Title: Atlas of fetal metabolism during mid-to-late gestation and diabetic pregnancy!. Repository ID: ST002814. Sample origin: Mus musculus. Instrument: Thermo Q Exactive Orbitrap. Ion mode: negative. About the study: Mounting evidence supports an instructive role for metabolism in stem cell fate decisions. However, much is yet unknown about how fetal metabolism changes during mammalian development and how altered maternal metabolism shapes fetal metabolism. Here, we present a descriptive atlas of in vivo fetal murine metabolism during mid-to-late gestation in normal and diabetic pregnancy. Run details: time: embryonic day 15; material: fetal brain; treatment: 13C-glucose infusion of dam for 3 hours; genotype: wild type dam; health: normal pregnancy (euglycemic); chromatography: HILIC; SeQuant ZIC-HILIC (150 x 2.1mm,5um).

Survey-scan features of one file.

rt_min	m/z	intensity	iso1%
21.01	184.8928	1.7e4	-
21.07	234.9433	3.9e4	-
21.07	182.9920	3.4e4	-
21.07	118.9498	1.8e4	-
21.13	376.8585	3.0e4	-
21.13	158.9422	2.1e4	-
21.13	306.8957	1.8e4	-
21.13	78.9574	1.7e4	-
21.13	256.9145	1.2e4	-
21.19	134.9838	6.5e4	-
21.19	184.9292	1.3e4	-
21.25	183.0279	4.5e4	-
21.25	294.9099	4.1e4	-
21.25	194.9628	1.9e4	-
21.30	154.9704	3.5e4	-
21.30	176.9402	2.2e4	-
21.30	276.8999	2.0e4	-
21.30	312.9003	1.9e4	-
21.30	234.9311	1.6e4	-
21.30	370.8911	1.3e4	-
21.30	189.9569	1.2e4	-
21.36	194.9507	1.1e5	-
21.36	182.9549	6.4e4	-
21.36	328.8861	1.6e4	-
21.36	372.8743	1.6e4	-
21.36	173.9684	1.4e4	-
21.42	94.9687	1.4e4	-
21.48	300.9151	1.5e4	-
21.54	154.9580	5.9e4	-
21.54	166.0601	1.5e4	-
21.54	133.0165	1.3e4	-
21.54	394.8575	1.3e4	-
21.54	352.8925	1.2e4	-
21.59	160.9630	2.2e4	-
21.71	96.9584	1.3e4	-
21.77	152.9818	2.4e4	-
21.77	184.9885	2.4e4	-
21.83	254.9177	1.5e5	-
21.83	354.8767	5.3e4	-
21.83	332.8944	3.7e4	17
21.83	252.9424	2.3e4	-
21.83	288.0689	1.7e4	-
21.83	94.9690	1.4e4	-
21.88	182.9869	6.6e4	-
21.88	276.9246	1.6e4	-
21.88	300.9029	1.4e4	-
21.88	232.9355	1.3e4	-
22.00	190.9172	1.7e4	-
22.06	192.9741	1.6e4	-
22.12	172.9686	2.4e5	-
22.12	255.9172	1.8e4	-
22.17	232.9480	2.3e4	-
22.17	254.9294	2.0e4	-
22.17	166.0599	1.5e4	-
22.17	447.9935	1.2e4	-
22.17	268.9189	1.2e4	-
22.23	182.9297	3.9e4	-
22.23	182.9445	2.2e4	-
22.23	94.9816	1.2e4	-
22.29	250.9463	2.4e5	-
22.29	176.9342	5.6e4	-
22.29	292.9148	2.2e4	-
22.29	184.9339	1.9e4	-
22.29	198.9479	1.7e4	-
22.29	165.9416	1.3e4	-
22.29	115.0495	1.2e4	-
22.29	288.8852	1.2e4	-
22.34	212.9488	2.0e4	-
22.34	132.9825	1.4e4	-
22.40	168.9594	3.7e4	-
22.40	251.9457	2.5e4	-
22.46	214.9321	1.8e4	-
22.46	315.8836	1.5e4	-
22.46	312.9086	1.4e4	-
22.46	388.8515	1.4e4	-
22.51	243.9790	3.6e4	-
22.51	114.0179	2.2e4	-
22.51	290.0154	1.3e4	-
22.63	90.9697	2.3e5	-
22.63	156.9413	2.1e5	-
22.63	222.9135	1.3e5	-
22.63	140.9638	1.1e5	13
22.63	180.9564	9.3e4	-
22.63	74.9922	6.1e4	-
22.63	134.9593	5.2e4	-
22.63	114.9499	4.0e4	-
22.63	262.9063	3.1e4	-
22.63	268.0698	3.0e4	-
22.63	148.9601	2.7e4	-
22.63	158.9742	2.1e4	-
22.63	256.8893	2.0e4	-
22.63	139.0495	1.4e4	-
22.63	206.9357	1.3e4	-
22.63	284.0471	1.3e4	-
22.63	76.9897	1.2e4	-
22.63	238.9470	1.2e4	-
22.68	122.9658	2.1e5	-
22.68	184.9660	1.2e5	-
22.68	106.0393	1.1e5	-
22.68	140.9763	9.1e4	-
22.68	109.0390	9.0e4	-
22.68	166.9556	6.3e4	-
22.68	246.9284	6.3e4	-
22.68	83.0234	6.1e4	-
22.68	136.0498	5.5e4	-
22.68	162.9586	4.3e4	-
22.68	125.0339	3.9e4	-
22.68	148.0498	3.6e4	-
22.68	122.0341	3.2e4	-
22.68	134.0342	3.0e4	-
22.68	107.0233	2.8e4	-
22.68	127.0495	2.8e4	-
22.68	113.0339	2.7e4	-
22.68	328.8768	2.5e4	-
22.68	188.9528	2.3e4	-
22.68	97.0390	2.3e4	-
22.68	132.0549	2.2e4	-
22.68	305.9925	2.0e4	-
22.68	110.0342	2.0e4	-
22.68	166.0599	2.0e4	-
22.68	108.0185	2.0e4	-
22.68	124.0498	1.9e4	-
22.68	152.0447	1.9e4	-
22.68	138.0291	1.9e4	-
22.68	99.0183	1.9e4	-
22.68	163.0607	1.9e4	-
22.68	95.0234	1.8e4	-
22.68	140.0447	1.7e4	-
22.68	175.0606	1.7e4	-
22.68	105.0440	1.6e4	-
22.68	150.0654	1.6e4	-
22.68	82.0281	1.6e4	-
22.68	164.0449	1.5e4	-
22.68	126.0291	1.3e4	-
22.68	150.9363	1.3e4	-
22.68	120.0549	1.3e4	-
22.68	112.9342	1.2e4	-
22.68	141.0287	1.2e4	-
22.68	124.0386	1.2e4	-
22.74	188.9376	1.7e5	-
22.74	228.9305	1.1e5	-
22.74	206.9482	7.1e4	-
22.74	294.9018	3.9e4	-
22.74	272.0174	2.9e4	-
22.74	334.8939	1.8e4	-
22.74	95.0032	1.4e4	-
22.74	312.9128	1.3e4	-
22.74	272.9208	1.2e4	-
22.80	183.0274	5.4e4	-
22.80	290.0277	5.3e4	-
22.80	312.0094	5.1e4	-
22.80	377.9808	2.3e4	-
22.80	117.9269	2.1e4	-
22.80	94.9680	2.0e4	-
22.80	498.8257	1.3e4	-
22.85	325.1824	2.4e5	19
22.85	116.9267	1.7e5	-
22.85	194.9041	1.5e5	-
22.85	173.9558	9.2e4	14
22.85	314.8843	8.9e4	-
22.85	339.1979	6.0e4	21
22.85	194.9384	3.1e4	-
22.85	336.8661	2.8e4	-
22.85	195.9042	2.8e4	-
22.85	184.9357	2.8e4	-
22.85	94.9888	2.7e4	-
22.85	316.0430	1.7e4	-
22.85	436.8243	1.4e4	-
22.85	299.2576	1.3e4	-
22.85	520.8063	1.3e4	-
22.91	328.9232	1.8e5	16
22.91	406.9000	1.5e5	22
22.91	154.9455	1.1e5	-
22.91	297.1513	9.4e4	23
22.91	492.8685	8.2e4	-
22.91	235.1198	6.0e4	14
22.91	174.9529	5.9e4	-
22.91	392.8611	4.3e4	-
22.91	134.9713	4.0e4	-
22.91	494.8652	3.9e4	-
22.91	265.1465	3.8e4	-
22.91	414.8428	3.6e4	-
22.91	292.1905	3.3e4	-
22.91	318.9028	2.7e4	-
22.91	485.1310	2.7e4	-
22.91	316.9055	2.3e4	-
22.91	264.1590	2.3e4	-
22.91	207.0103	2.2e4	-
22.91	221.1531	2.1e4	-
22.91	96.9831	2.1e4	-
22.91	430.8690	1.9e4	-
22.91	428.8704	1.8e4	-
22.91	484.8767	1.8e4	-
22.91	361.2582	1.7e4	-
22.91	148.9507	1.5e4	-
22.91	276.1953	1.5e4	-
22.91	156.9533	1.4e4	-
22.91	388.8898	1.4e4	-
22.91	236.1642	1.4e4	-
22.91	253.1431	1.3e4	-
